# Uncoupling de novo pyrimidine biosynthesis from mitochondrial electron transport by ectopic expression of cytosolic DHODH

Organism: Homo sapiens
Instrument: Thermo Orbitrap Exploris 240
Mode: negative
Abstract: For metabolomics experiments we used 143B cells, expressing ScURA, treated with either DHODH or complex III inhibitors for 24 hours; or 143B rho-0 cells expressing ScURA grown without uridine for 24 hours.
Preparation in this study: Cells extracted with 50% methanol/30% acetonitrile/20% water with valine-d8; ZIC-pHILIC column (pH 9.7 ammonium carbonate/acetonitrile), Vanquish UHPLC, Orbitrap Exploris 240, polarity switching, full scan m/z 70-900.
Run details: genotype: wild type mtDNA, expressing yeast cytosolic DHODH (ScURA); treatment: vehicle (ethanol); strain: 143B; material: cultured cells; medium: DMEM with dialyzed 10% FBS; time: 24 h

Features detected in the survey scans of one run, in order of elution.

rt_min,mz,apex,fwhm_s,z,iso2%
10.10,310.979,2.1e5,9,-,-
10.12,339.992,2.0e5,9,-,-
10.15,458.947,1.7e5,9,-,-
10.17,503.946,2.7e5,12,-,-
10.17,253.217,2.4e5,27,-,-
10.17,64.001,2.0e5,10,-,-
10.18,91.022,8.6e5,21,-,-
10.18,226.862,5.4e5,75,-,-
10.18,251.470,5.2e5,7,-,-
10.18,503.959,4.9e5,8,-,-
10.18,360.970,4.0e5,12,-,-
10.18,402.010,2.3e5,9,-,-
10.18,165.041,2.1e5,14,-,-
10.18,185.118,2.1e5,28,-,-
10.18,579.955,1.8e5,8,-,-
10.20,604.070,7.0e5,9,1,-
10.21,103.999,1.6e5,8,-,-
10.21,525.941,1.6e5,8,-,-
10.23,60.981,3.0e5,13,-,-
10.23,601.936,2.2e5,16,-,-
10.24,61.000,5.5e5,11,-,-
10.24,239.140,3.0e5,20,-,-
10.24,216.928,2.5e5,26,-,-
10.24,143.071,1.7e5,15,-,-
10.26,226.864,4.9e5,12,-,-
10.26,87.009,4.7e5,11,-,-
10.26,255.238,2.3e5,22,-,-
10.31,237.134,1.5e5,7,-,-
10.32,101.061,1.4e6,83,-,-
10.32,195.906,1.4e5,8,-,-
10.34,368.999,3.7e5,14,-,-
10.35,173.009,9.6e5,12,-,-
10.35,294.916,3.0e5,26,-,-
10.35,162.960,1.5e5,7,-,-
10.37,422.087,2.9e5,9,-,-
10.37,89.043,2.4e5,7,-,-
10.37,118.952,2.1e5,11,-,-
10.37,88.004,1.8e5,6,-,-
10.39,96.009,1.4e5,6,-,-
10.40,61.000,7.1e5,4,-,-
